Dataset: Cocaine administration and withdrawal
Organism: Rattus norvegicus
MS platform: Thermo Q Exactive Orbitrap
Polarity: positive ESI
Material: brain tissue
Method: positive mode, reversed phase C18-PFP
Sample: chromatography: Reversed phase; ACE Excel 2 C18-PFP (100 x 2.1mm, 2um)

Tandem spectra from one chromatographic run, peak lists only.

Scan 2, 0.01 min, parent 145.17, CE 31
```text
127.11|0.59;
103.23|0.05;
99.20|0.06;
86.15|0.07;
85.16|1.00
```

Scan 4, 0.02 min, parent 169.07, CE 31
```text
152.20|0.06;
151.09|1.00;
150.09|0.10;
141.18|0.54;
140.10|0.06;
123.19|0.14;
122.30|0.04;
109.18|0.08;
107.14|0.07
```

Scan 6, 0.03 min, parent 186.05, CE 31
```text
170.00|1.00;
169.12|0.42;
168.22|0.28;
167.07|0.54;
158.12|0.05;
157.07|0.12;
153.06|0.04;
151.00|0.06;
143.08|0.15;
140.12|0.07;
139.14|0.09;
123.14|0.08;
120.02|0.12;
111.08|0.05;
110.10|0.37;
104.14|0.10;
95.12|0.08;
77.17|0.07
```

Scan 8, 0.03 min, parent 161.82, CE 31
```text
146.03|0.07;
145.04|0.16;
144.04|1.00;
143.03|0.44;
134.13|0.17;
133.08|0.11;
132.14|0.16;
131.51|0.10;
130.00|0.09;
129.08|0.08;
125.07|0.06;
119.05|0.20;
117.14|0.17;
116.10|0.13;
115.08|0.16;
97.17|0.07;
87.18|0.20;
73.17|0.06
```

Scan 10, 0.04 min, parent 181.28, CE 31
```text
164.11|0.11;
163.07|0.17;
162.10|0.06;
154.12|0.10;
153.16|0.05;
152.09|0.05;
149.01|0.04;
138.20|0.12;
136.16|0.05;
135.13|0.42;
134.16|1.00;
133.09|0.52;
123.10|0.03
```

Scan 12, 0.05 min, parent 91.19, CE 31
```text
73.17|1.00
```

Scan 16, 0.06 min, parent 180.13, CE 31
```text
164.13|0.06;
163.09|1.00;
162.07|0.57;
161.21|0.17;
153.09|0.06;
152.09|0.31;
151.05|0.12;
145.13|0.06;
144.40|0.04;
138.24|0.17;
137.13|0.04;
135.17|0.18;
134.14|0.97;
133.13|0.70;
132.33|0.08;
123.12|0.04
```

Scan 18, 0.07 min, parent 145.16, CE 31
```text
127.07|0.59;
103.13|0.05;
99.09|0.06;
86.12|0.06;
85.14|1.00
```

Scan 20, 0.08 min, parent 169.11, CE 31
```text
152.07|0.05;
151.09|1.00;
150.35|0.14;
141.08|0.45;
140.18|0.05;
123.14|0.14;
109.11|0.09;
107.17|0.07
```

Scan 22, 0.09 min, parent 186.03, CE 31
```text
170.10|1.00;
169.13|0.36;
168.14|0.22;
167.07|0.47;
158.25|0.04;
157.00|0.11;
151.16|0.05;
149.17|0.04;
143.00|0.16;
140.16|0.07;
139.13|0.12;
123.12|0.07;
120.10|0.13;
111.13|0.05;
110.12|0.39;
104.13|0.12;
95.11|0.10;
77.11|0.07
```

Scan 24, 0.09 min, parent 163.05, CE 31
```text
147.13|0.08;
146.01|0.14;
145.10|0.24;
144.05|0.12;
135.99|0.04;
134.98|0.07;
133.95|0.11;
132.09|0.14;
131.11|0.07;
127.13|0.04;
121.19|0.03;
119.08|0.05;
118.11|0.04;
117.07|0.21;
116.33|0.04;
107.08|1.00;
101.00|0.09;
89.10|0.32
```

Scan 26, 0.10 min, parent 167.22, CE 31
```text
150.14|0.24;
149.08|0.70;
148.05|0.12;
140.12|0.11;
139.15|0.47;
138.15|0.18;
135.10|0.08;
131.05|0.05;
126.12|0.08;
125.10|0.15;
124.17|0.09;
123.19|0.15;
122.18|0.08;
121.12|1.00;
120.10|0.48;
111.21|0.04;
107.19|0.11;
105.04|0.10
```
